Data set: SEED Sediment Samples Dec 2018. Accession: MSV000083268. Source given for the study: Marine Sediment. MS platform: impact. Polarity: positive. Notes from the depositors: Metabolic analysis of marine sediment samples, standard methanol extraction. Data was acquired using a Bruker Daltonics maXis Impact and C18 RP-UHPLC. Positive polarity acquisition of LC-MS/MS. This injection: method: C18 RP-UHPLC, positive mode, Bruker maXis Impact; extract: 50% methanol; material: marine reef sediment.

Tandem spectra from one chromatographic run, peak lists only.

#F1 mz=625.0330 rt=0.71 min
minor | 393.9714 455.9872 475.9930 477.9897 558.0163
moderate | 540.0062 623.0319
major | 622.0286

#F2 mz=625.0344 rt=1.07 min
minor | 393.9720 455.9879 475.9938 477.9906 558.0175
moderate | 540.0065 623.0321
major | 622.0291

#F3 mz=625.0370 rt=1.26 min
minor | 393.9715 455.9883 475.9952 477.9898 558.0166
moderate | 540.0064 623.0320
major | 622.0290

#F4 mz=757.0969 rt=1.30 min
minor | 140.0685
moderate | 136.0723 645.0140
major | 644.0103

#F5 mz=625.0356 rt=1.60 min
minor | 393.9719 455.9876 475.9938 477.9895 558.0176
moderate | 540.0068 623.0325
major | 622.0292

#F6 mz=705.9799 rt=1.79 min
moderate | 84.9610 582.0078 645.0193 685.9681
major | 602.0233 644.0087 705.9810

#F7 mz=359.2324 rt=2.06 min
minor | 139.0859 211.1075 247.1129 248.1379 255.1530 266.1232 329.1386
moderate | 209.1657 237.1436 249.1578 311.1294
major | 246.1483 265.1232 283.1335 301.1432

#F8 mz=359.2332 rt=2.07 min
minor | 191.1528 202.1097 247.1145 302.1450 312.1395 319.0671 329.1399
moderate | 100.1112 209.1655 211.1087 237.1432 247.1505 249.1566 265.1238 283.1331 301.1397 311.1282
major | 246.1488

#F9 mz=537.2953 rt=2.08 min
minor | 284.1372 313.1272 492.2918
moderate | 249.1563 265.1229 283.1334 301.1455 312.1301 330.1408 491.2888
major | 311.1277 329.1383

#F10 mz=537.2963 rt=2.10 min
minor | 266.1280 284.1353 302.1488 313.1338
moderate | 249.1555 265.1212 283.1326 301.1442 312.1306 330.1436 491.2947 492.2906
major | 311.1280 329.1386

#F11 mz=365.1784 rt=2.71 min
moderate | 348.1721 349.1715
major | 347.1678 365.1768

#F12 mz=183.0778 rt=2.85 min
minor | 91.0219 102.9875 104.0306 112.9894 127.0090 161.0097
moderate | 95.0264 98.9748 113.0364 117.0390 119.0021 124.9899 126.0439 143.0009 146.0206 161.0649 181.0382
major | 100.9915 139.0521 145.0169 163.0273

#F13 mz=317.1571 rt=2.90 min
minor | 149.0605 212.1682
major | 317.1565

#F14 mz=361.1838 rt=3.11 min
minor | 269.1458
moderate | 215.1356
major | 361.1838

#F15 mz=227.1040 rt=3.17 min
minor | 82.9806 113.0376 117.0370 137.0157 161.0109 165.0294 167.0955 190.0508
moderate | 98.9762 100.1129 119.0013 126.0433 143.0015 146.0216 148.0550 181.0371 187.0289 205.0419 227.1043
major | 100.9909 139.0514 145.0174 161.0641 163.0278 183.0780 189.0433 205.0908 207.0545

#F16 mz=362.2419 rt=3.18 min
major | 362.2416

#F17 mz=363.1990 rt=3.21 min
moderate | 362.2421 363.2435
major | 363.1991

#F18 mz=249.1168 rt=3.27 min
minor | 117.0376 124.9925 203.0591 208.0572 234.0730
moderate | 119.0015 126.0436 143.0004 148.0574 152.0601 174.0721 181.0376 190.0462 196.0860 225.0642 231.0547
major | 100.9911 139.0518 145.0170 161.0644 163.0281 183.0772 189.0437 205.0908 207.0542 227.1037 233.0696 249.1171

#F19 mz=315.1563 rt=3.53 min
minor | 262.1244
moderate | 89.0593 100.9915 139.0509 152.0593 163.0273 174.0721 183.0783 196.0852 205.0910 218.0988 227.1043 234.0744 240.1129 249.1166 259.0847 271.1300 278.1012 303.1121
major | 145.0171 161.0652 189.0440 207.0542 233.0695 251.0810 277.0960 293.1432 315.1566

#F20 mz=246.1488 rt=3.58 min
minor | 109.0758 133.0650 142.0698 151.0745 178.0937 193.1009 202.0406 202.1086 223.1260
moderate | 148.0077 165.0345 166.0183 174.1032 183.0425 183.1075 184.0266 187.0995 192.1174 196.1043 201.1255 210.1301 215.1334 219.1332 224.1391 238.1456
major | 228.1383 237.1430 246.1490

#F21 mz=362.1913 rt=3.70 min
minor | 100.9912 144.0770 174.0731 177.1121 199.0899 218.1008 225.0651 234.0754 235.0653 240.1096 304.1135 321.1218 331.1745 337.1678 337.6710
moderate | 89.0599 133.0865 145.0190 163.0267 189.0442 207.0530 233.0711 251.0783 277.0970 359.1815 359.6853 360.1841
major | 362.1911

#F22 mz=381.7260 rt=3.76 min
moderate | 145.0176 161.0653 174.0737 221.1402 249.1164 262.1281 284.1403 303.1110 359.6834 360.1830 365.1501
major | 89.0595 133.0864 144.0758 163.0289 177.1107 183.0794 189.0438 196.0854 207.0548 218.0988 233.0707 240.1127 251.0798 277.0952 321.1243 337.1704 359.1820

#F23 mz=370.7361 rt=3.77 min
moderate | 80.0564 87.0449 101.0588 111.0469 199.0917 229.9229
major | 89.0603 133.0856 177.1109

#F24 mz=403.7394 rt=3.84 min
moderate | 124.0782
major | 89.0589 133.0854 177.1134 207.0524 233.0742 277.0955

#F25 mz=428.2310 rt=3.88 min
minor | 89.0599 90.0636 103.0373 133.0867 144.0772 161.0635 174.0708 177.1116 189.0435 205.0905 207.0536 218.1003 233.0726 240.1107 251.0728 259.0882 277.0975 287.1482 331.1754 347.1681 403.2081 403.7093 426.2205
moderate | 425.2203 425.7230
major | 428.2301

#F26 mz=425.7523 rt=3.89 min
moderate | 124.0803 166.0914 196.0899 303.1148 403.7139
major | 89.0602 133.0855 177.1120 277.0948 403.2113

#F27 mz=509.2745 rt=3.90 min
minor | 89.0616 133.0860 144.0756 177.1131 207.0560 261.1256 305.1573 306.1545 317.1567 349.1821 393.2087 394.2105 405.2065 437.2373 449.2325 450.2481 463.2498 481.2627 482.2617 484.2515 484.7484 493.2629 507.2707 507.7708
moderate | 506.2660 506.7662
major | 509.2750

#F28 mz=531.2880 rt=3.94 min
minor | 89.0604 133.0854 177.1126 217.1030 233.0703 277.0972 305.1575 349.1835 393.2107 405.2071 437.2354 449.2337 481.2641 493.2601 506.2635 525.2872 528.7803 529.2859 529.7829
moderate | 528.2785
major | 531.2878

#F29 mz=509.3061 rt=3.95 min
minor | 99.0471 101.0581 124.0831 131.0694 134.0889 277.0933 473.7600 488.2273
moderate | 87.0431 89.0597 145.0851 177.1121 473.2610
major | 133.0864 472.2552 472.7589

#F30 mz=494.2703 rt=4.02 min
minor | 89.0605 133.0867 144.0777 177.1110 233.0702 262.1247 491.2619 491.7617 492.2622
major | 494.2695

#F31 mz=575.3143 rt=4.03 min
minor | 89.0604 133.0868 177.1105 349.1828 393.2102 437.2354 481.2619 493.2623 525.2898 526.2935 537.2847 569.3188 572.8080 573.3073 573.8098
moderate | 572.3056
major | 575.3143

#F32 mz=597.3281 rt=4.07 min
minor | 89.0611 133.0858 177.1118 305.1566 349.1806 393.2102 437.2368 481.2658 493.2621 525.2875 526.2918 537.2909 569.3157 581.3110 594.8211 595.3219 595.8171
moderate | 594.3179
major | 597.3275

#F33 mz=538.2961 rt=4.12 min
minor | 89.0607 131.0676 133.0844 140.1429 144.0777 177.1113 221.1395 240.1111 308.9727 364.2514 503.3832 504.3810 535.2874 535.7922
major | 538.2960

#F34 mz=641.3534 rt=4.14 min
minor | 89.0605 133.0862 144.0793 177.1110 393.2089 437.2345 481.2652 525.2881 537.2893 569.3115 613.3389 625.3370 638.3445 638.8464 639.3503 639.8500
major | 641.3534

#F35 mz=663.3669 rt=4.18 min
minor | 87.0447 89.0605 133.0856 177.1118 393.2121 437.2381 481.2647 525.2877 569.3141 581.3158 613.3406 625.3396 657.3610 660.8585 661.3606
moderate | 660.3591
major | 663.3668

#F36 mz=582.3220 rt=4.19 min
minor | 89.0598 133.0862 144.0776 166.0893 177.1110 193.0489 481.2618 525.2852 558.0160 579.3129 579.8094 580.3186
major | 582.3223

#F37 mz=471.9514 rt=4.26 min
minor | 80.0548 99.0438 109.0679 111.0732 115.0749 146.0914 159.1013 175.0932 195.1246 233.0705 239.1485 255.1194 293.1427 437.2422 449.2404
moderate | 73.0295 87.0452 90.0627 101.0591 124.0805 131.0712 134.0909 145.0866 155.0991 177.1126
major | 89.0604 102.0677 133.0857

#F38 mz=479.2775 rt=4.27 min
moderate | 80.0544 87.0452 101.0591 102.0683 124.0816 144.0776 145.0842 221.1393 261.1312 287.1456 349.1843 393.2082 405.2091 435.2200 438.2361 449.2345
major | 89.0597 133.0865 177.1115 437.2350

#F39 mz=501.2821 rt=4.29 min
moderate | 188.1038 233.0729 261.1310 277.0974 305.1561 361.1781 405.2078 431.2158 453.2287 482.2659
major | 89.0602 133.0859 177.1124 349.1841 393.2097 437.2330 449.2379 481.2629 493.2646 494.2686

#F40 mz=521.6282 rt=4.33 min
moderate | 145.0876 189.0434 251.0847 405.2110 507.2739
major | 89.0613 133.0864 144.0766 177.1126 233.0707 277.0961 321.1241 393.2085 437.2363 449.2427 481.2601 493.2631

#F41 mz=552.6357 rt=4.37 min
minor | 89.0605 144.0777 177.1142 233.0700 277.0953 393.2072 437.2382 449.2362 481.2623 493.2640 525.2867 535.9532 537.2858
moderate | 133.0860 550.6296 550.9641
major | 552.6352

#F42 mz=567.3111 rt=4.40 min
minor | 89.0592 133.0847 166.0924 177.1121 209.1631 221.1376 251.0819 389.8091 449.2404 481.2574 493.2653 502.8946 525.2902 537.2874
moderate | 210.1487 565.3045 565.6403
major | 567.3104

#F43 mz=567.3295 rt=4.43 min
minor | 185.1165 210.1488 221.1366 516.2883
moderate | 89.0587 133.0848 431.1797 525.2892 537.2916 563.2964
major | 564.3079 565.3041

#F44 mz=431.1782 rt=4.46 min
minor | 185.1151 288.0669 375.1158 425.1597
moderate | 124.9374 287.0629
major | 431.1781

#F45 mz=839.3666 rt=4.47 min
minor | 433.1830 833.3507
moderate | 432.1817 839.3654
major | 431.1785

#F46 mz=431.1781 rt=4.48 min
minor | 185.1145 186.1198 288.0658
moderate | 124.9376 287.0633
major | 431.1780

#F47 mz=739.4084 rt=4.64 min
major | 739.4091

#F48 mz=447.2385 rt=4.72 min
minor | 125.0964 427.2386
moderate | 99.0445 197.1169 215.1273 359.1844
major | 447.2368

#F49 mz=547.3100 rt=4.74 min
moderate | 199.1344
major | 547.3095

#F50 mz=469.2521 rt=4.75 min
minor | 89.0608 97.1026 99.9866 102.0926 125.0961 197.1152 216.1340 393.2152
moderate | 215.1291
major | 469.2513

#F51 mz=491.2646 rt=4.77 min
minor | 107.0855 125.0954 216.1350 265.0843 273.1507 295.1599 303.1812 341.1811 361.2061 375.1945
moderate | 215.1279
major | 491.2651
